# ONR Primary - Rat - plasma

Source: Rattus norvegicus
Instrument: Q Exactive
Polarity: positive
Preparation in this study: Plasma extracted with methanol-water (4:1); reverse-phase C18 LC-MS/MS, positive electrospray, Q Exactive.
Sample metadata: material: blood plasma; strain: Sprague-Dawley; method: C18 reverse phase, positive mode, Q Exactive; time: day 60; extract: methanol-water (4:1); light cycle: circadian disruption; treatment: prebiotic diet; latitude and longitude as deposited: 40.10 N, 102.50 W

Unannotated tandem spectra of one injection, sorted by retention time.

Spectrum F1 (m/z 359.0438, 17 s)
62.9821(842)
132.0031(890)
134.0188(476)
138.0524(437)
146.0186(424)
199.9905(1937)
204.0243(1409)
255.0328(844)
257.0484(812)
269.0481(5767)
287.0585(1647)
301.0378(1298)
315.0535(449)
359.0437(10000)

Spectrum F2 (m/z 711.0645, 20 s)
132.0037(758)
138.0522(540)
175.0450(667)
203.0762(1976)
204.0242(2595)
233.0498(545)
253.2997(470)
279.0554(1349)
315.0787(522)
337.0614(10000)
353.0354(1935)
359.0454(471)
375.0144(2461)
499.5117(433)

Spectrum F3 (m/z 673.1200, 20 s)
199.9899(714)
203.0762(407)
204.0243(1016)
315.0792(6646)
337.0617(10000)
338.0636(520)
381.0258(3074)

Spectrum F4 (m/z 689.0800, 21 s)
182.0427(479)
257.0740(343)
315.0794(10000)
316.0829(480)
353.0358(1863)
396.9934(1013)

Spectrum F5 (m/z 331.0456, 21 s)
56.9652(4539)
125.1073(1090)
142.0175(1072)
164.0229(1433)
199.0752(2394)
217.0860(1082)
225.0547(6982)
231.0654(858)
243.0651(6914)
261.0757(1399)
269.0443(3616)
287.0546(10000)
305.0652(3474)
331.0478(6714)

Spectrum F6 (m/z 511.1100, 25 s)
199.0744(336)
225.0547(2030)
243.0656(2542)
261.0763(562)
269.0441(1190)
287.0549(3423)
305.0643(1351)
305.7187(311)
331.0448(10000)

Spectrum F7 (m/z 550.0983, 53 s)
112.0994(630)
144.0805(354)
146.0600(1803)
188.0705(10000)
189.0733(721)
205.0973(3450)
302.0202(776)
346.0092(556)

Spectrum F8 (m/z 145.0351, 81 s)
84.9598(1746)
97.0076(981)
102.9702(468)
118.0651(2379)
122.0192(10000)

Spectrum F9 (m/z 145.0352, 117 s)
84.9599(1691)
97.0076(1044)
102.9702(409)
122.0192(10000)

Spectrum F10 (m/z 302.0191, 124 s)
70.0654(2444)
71.9295(420)
72.9374(944)
90.9476(909)
97.0759(479)
99.9479(409)
108.9582(461)
112.0995(10000)
116.9507(844)
132.9459(749)
150.9924(405)
174.0087(794)
243.0056(885)
302.0190(1643)

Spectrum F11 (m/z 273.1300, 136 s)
58.0656(1433)
81.0700(638)
84.9600(307)
85.9057(337)
273.1304(10000)

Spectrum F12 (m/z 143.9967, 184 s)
60.9579(467)
84.9598(10000)
97.0076(2732)
102.9702(2744)
120.0236(5571)
120.9809(1290)
121.9659(546)
122.0192(9165)

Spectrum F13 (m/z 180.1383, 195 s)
56.9653(10000)
72.9372(404)
97.9914(4395)
98.9611(339)
113.9633(418)
116.0019(4604)
116.9720(3289)
134.0124(3835)
139.9882(507)
155.9751(366)
156.9698(919)
175.0275(1238)
180.1382(3665)

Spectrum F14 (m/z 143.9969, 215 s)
56.9653(671)
60.9581(520)
78.9973(306)
79.0179(510)
84.9598(9004)
97.0075(2113)
102.9703(2433)
120.0236(6338)
120.9807(878)
121.9662(876)
122.0192(10000)

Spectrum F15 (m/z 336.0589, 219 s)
64.9799(1702)
170.0840(2070)
319.3182(1983)
336.0624(10000)

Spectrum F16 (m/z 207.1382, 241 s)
57.0703(759)
84.9598(10000)
102.9701(1908)
115.9635(313)
120.9807(1101)
125.9861(836)
143.9969(3059)
149.0595(836)
162.0076(368)
207.1371(1746)

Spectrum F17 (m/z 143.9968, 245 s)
56.9653(306)
79.0180(687)
84.9598(8281)
88.0232(608)
97.0075(1947)
102.9702(1882)
120.0236(4497)
120.9810(1094)
121.9659(1489)
122.0192(10000)

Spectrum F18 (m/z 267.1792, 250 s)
83.0215(608)
84.0810(903)
117.0125(490)
118.0606(515)
174.9097(535)
204.1740(978)
207.1476(1171)
220.9061(837)
267.1790(10000)

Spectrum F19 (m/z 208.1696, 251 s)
84.9597(10000)
102.9702(1952)
120.9807(793)
125.9858(1159)
143.9968(2500)
149.0594(587)
208.1692(4504)

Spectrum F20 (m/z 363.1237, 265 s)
54.9369(544)
62.0584(517)
62.9721(527)
64.0154(497)
67.9442(574)
77.9738(611)
192.0217(711)
283.1311(1320)
363.1230(10000)

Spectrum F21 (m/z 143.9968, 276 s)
56.9653(637)
62.9295(776)
70.0129(628)
79.0181(4792)
84.9598(7637)
88.0232(2913)
97.0075(2234)
97.0283(343)
102.9701(1735)
120.0237(4153)
120.9649(581)
120.9810(713)
121.9661(4612)
122.0192(10000)

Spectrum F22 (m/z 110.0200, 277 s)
67.0545(693)
72.9375(326)
77.9989(598)
87.0041(10000)
96.0092(1565)

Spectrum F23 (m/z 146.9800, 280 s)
64.9275(1859)
91.0542(353)
105.0698(413)
105.9538(391)
119.0857(790)
122.0191(869)
123.0226(345)
123.9643(10000)
124.0149(2661)
128.9509(352)
142.0256(443)

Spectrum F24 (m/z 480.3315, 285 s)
316.2626(4541)
480.3327(10000)

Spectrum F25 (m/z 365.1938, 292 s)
57.0497(457)
57.0706(1711)
69.0450(10000)
80.9478(642)
83.1093(526)
102.9073(563)
180.1227(557)
283.1219(664)
301.1311(1134)
319.1423(2939)
365.1942(5234)

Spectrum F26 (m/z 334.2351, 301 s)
66.9704(467)
82.9973(526)
105.0696(1025)
142.9013(556)
188.1821(552)
232.7419(602)
326.8671(612)
334.2364(10000)

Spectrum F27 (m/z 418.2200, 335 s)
119.0855(10000)
120.0888(6909)
121.0922(1783)
140.0377(650)

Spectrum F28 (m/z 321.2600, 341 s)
128.9695(769)
142.0475(755)
159.1160(861)
187.0603(681)
211.1496(757)
246.8566(909)
256.8397(1331)
274.8521(1447)
321.2573(10000)

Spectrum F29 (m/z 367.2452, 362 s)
50.5082(195)
57.2063(201)
60.8259(208)
109.2940(284)
136.4205(231)
144.2921(206)
164.5904(281)
185.6111(249)
219.5944(282)
264.9875(1171)
367.2451(10000)

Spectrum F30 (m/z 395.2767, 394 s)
186.1517(425)
195.0232(408)
202.9555(385)
265.0709(583)
297.9679(494)
378.0755(428)
395.2770(10000)

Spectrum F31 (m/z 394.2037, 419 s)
91.9835(314)
134.8936(349)
168.7921(308)
251.9830(333)
351.1627(800)
353.1762(4756)
354.1825(362)
371.1881(10000)
372.1911(1354)

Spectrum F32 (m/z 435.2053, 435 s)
62.8883(405)
73.0224(398)
214.1073(500)
279.2394(465)
351.1607(994)
353.1758(4509)
369.1703(607)
371.1882(10000)
372.1905(681)
412.1919(2158)

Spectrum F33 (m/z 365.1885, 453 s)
279.1046(1545)
281.1198(2465)
283.1358(1017)
297.1140(628)
299.1303(2656)
301.1458(10000)
302.1483(620)
319.1566(8252)
320.1600(847)
324.1625(533)
337.1664(905)

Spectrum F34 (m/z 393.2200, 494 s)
72.9375(420)
91.0530(379)
95.0855(458)
247.7614(349)
307.1363(1680)
309.1510(1704)
311.1676(1808)
325.1463(406)
327.1602(1676)
329.1769(10000)
347.1879(5381)
365.1963(438)

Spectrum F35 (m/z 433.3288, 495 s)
307.1371(560)
309.1499(2333)
311.1669(1418)
311.9598(423)
327.1606(1700)
328.1785(442)
329.1772(10000)
329.2399(400)
347.1883(5493)
352.1935(468)
365.2006(416)
388.1927(514)
415.3532(449)
433.3287(6143)

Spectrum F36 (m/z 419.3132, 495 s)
95.0856(513)
125.0164(525)
211.7516(565)
244.1811(747)
277.8138(703)
302.3731(496)
313.2049(2939)
318.1425(595)
331.2189(676)
419.3118(10000)

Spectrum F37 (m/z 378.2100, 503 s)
87.9303(624)
193.0575(695)
333.1518(840)
335.1654(3455)
337.1834(8984)
338.1831(798)
355.1927(10000)

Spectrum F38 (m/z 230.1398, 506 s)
66.0103(560)
90.9481(649)
92.9265(706)
106.0321(836)
148.0871(1445)
211.1263(739)
221.2492(792)
223.2042(649)
230.1407(10000)

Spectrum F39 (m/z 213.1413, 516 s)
88.0757(533)
90.9032(1020)
129.0480(518)
131.9297(3420)
145.0423(555)
148.9435(732)
149.9403(10000)
167.9514(695)
172.9561(676)
213.1416(2125)

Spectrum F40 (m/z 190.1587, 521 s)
80.0067(398)
102.9923(460)
107.0602(447)
121.0271(493)
149.0233(9409)
173.0829(782)
178.2034(630)
190.1589(10000)

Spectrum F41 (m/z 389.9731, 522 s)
130.9949(833)
132.0032(7495)
146.0187(3411)
204.9409(968)
251.9937(643)
253.0243(619)
273.9620(3840)
279.0023(4380)
291.9728(10000)
301.9939(5093)
321.9826(3088)
345.9833(4778)
346.3603(625)
389.9726(3562)

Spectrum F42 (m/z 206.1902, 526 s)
58.0656(338)
80.9480(945)
113.9637(1958)
114.9649(882)
115.9640(10000)
116.0527(693)
116.9719(637)
131.9740(902)
132.9755(314)
133.9746(4177)
165.9906(833)
184.0011(1129)
206.1902(9053)

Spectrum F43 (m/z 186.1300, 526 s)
64.9843(174)
88.0216(1709)
120.9646(312)
121.9659(475)
122.9645(486)
145.9804(205)
186.1277(10000)

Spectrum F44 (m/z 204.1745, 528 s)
72.9373(562)
112.9665(309)
113.9637(5591)
130.9773(171)
131.9742(2654)
148.1120(208)
154.9904(607)
187.1480(358)
204.1747(10000)

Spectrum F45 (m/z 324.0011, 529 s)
80.9479(980)
107.0577(581)
158.9585(554)
181.9504(611)
196.9378(594)
196.9982(2085)
198.9539(2363)
212.9705(1561)
238.0001(842)
239.0089(1715)
264.9879(10000)
281.9918(707)
282.9986(793)
324.0021(1794)

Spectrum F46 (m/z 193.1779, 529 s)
58.0656(2551)
111.9685(1021)
129.9788(641)
135.0440(10000)
146.9740(1106)
169.9907(606)
193.1781(4358)

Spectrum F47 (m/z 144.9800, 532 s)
62.9294(2063)
103.9555(1041)
121.9661(10000)
144.9821(386)

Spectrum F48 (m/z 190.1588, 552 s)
50.0039(225)
92.0697(292)
149.0235(1437)
151.1257(331)
190.1589(10000)

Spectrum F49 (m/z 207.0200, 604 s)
115.9641(10000)
133.9746(4990)
165.9913(970)
184.0015(1968)

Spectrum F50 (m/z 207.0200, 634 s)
115.9640(10000)
116.9717(792)
133.9745(4248)
156.9905(578)
165.9910(689)
184.0019(1479)

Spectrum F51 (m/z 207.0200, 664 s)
115.9640(10000)
133.9746(3052)
184.0025(1153)

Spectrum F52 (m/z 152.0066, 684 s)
64.9728(447)
78.9992(698)
88.0042(10000)
89.0020(1013)
97.0096(5630)
98.0072(729)
106.0151(519)
111.0200(741)
115.9642(1231)
133.9751(859)

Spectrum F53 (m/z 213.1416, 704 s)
69.0699(500)
90.9034(711)
129.0477(2532)
131.0266(523)
131.9298(3821)
145.0425(2952)
149.9403(10000)
195.1313(1545)
197.1096(907)
213.1413(8638)

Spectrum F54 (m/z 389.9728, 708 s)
90.9765(3745)
132.0033(8389)
146.0187(4644)
149.8988(2150)
204.9410(2178)
222.9518(1088)
273.9615(4233)
279.0037(3103)
291.9726(10000)
301.9926(5620)
304.9803(1076)
321.9829(2915)
345.9836(5015)
389.9757(4507)

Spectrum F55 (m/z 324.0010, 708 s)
107.0578(1456)
112.9297(1484)
129.9326(765)
184.9387(642)
196.9995(2649)
198.9543(2737)
200.9697(702)
212.9695(1869)
238.0010(1956)
239.0090(1831)
251.9785(679)
264.9876(10000)
282.9986(742)
324.0021(2922)

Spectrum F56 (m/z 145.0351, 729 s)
62.9295(1095)
84.9598(795)
97.0076(993)
103.9554(480)
121.9661(5625)
122.0192(10000)
